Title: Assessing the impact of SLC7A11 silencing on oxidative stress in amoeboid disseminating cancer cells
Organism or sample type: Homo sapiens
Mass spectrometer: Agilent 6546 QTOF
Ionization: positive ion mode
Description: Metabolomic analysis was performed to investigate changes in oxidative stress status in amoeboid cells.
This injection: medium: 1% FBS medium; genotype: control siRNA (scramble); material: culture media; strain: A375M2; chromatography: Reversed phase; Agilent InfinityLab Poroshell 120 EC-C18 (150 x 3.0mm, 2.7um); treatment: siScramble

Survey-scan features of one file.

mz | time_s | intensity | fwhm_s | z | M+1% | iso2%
332.022 | 363 | 8.6e3 | 35 | - | - | -
297.112 | 363 | 6.1e3 | 28 | - | - | -
301.141 | 364 | 2.5e4 | 22 | - | - | -
199.089 | 364 | 2.2e4 | 23 | 1 | 13 | -
463.144 | 364 | 9.6e3 | 15 | - | - | -
477.104 | 364 | 9.5e3 | 22 | - | - | -
441.163 | 365 | 2.8e4 | 21 | 1 | 28 | -
432.235 | 365 | 1.3e4 | 14 | 1 | 27 | -
499.085 | 365 | 1.2e4 | 22 | 1 | 23 | -
220.068 | 365 | 8.6e3 | 17 | - | - | -
463.115 | 365 | 8.6e3 | 24 | - | - | -
689.989 | 365 | 7.0e3 | 29 | - | - | -
352.015 | 366 | 8.5e3 | 27 | - | - | -
416.258 | 366 | 6.2e3 | 19 | 1 | 42 | -
396.894 | 367 | 1.1e4 | 77 | - | - | -
285.164 | 367 | 1.0e4 | 23 | - | - | -
170.089 | 368 | 7.6e3 | 16 | - | - | -
330.033 | 369 | 1.3e4 | 36 | - | - | -
123.067 | 369 | 8.1e3 | 11 | - | - | -
106.064 | 371 | 1.7e4 | 12 | - | - | -
543.954 | 371 | 6.8e3 | 31 | - | - | -
374.913 | 372 | 9.2e3 | 52 | - | - | -
610.804 | 372 | 7.0e3 | 50 | - | - | -
383.958 | 373 | 7.6e3 | 39 | - | - | -
367.992 | 374 | 2.2e4 | 33 | - | - | -
216.053 | 374 | 1.6e4 | 28 | - | - | -
268.014 | 374 | 6.5e3 | 30 | - | - | -
154.083 | 376 | 2.3e4 | 26 | - | - | -
176.065 | 378 | 1.5e4 | 44 | - | - | -
445.005 | 378 | 1.1e4 | 16 | - | - | -
632.786 | 378 | 6.3e3 | 64 | - | - | -
253.078 | 379 | 2.8e4 | 16 | 1 | 13 | -
559.138 | 379 | 1.9e4 | 11 | 1 | 25 | 15
202.923 | 379 | 1.2e4 | 97 | - | - | -
581.119 | 379 | 8.6e3 | 11 | - | - | -
231.096 | 380 | 3.2e4 | 17 | 1 | 15 | -
157.096 | 380 | 7.4e3 | 16 | - | - | -
213.085 | 381 | 8.0e3 | 16 | - | - | -
275.060 | 382 | 6.2e3 | 16 | - | - | -
242.915 | 383 | 1.5e4 | 55 | - | - | -
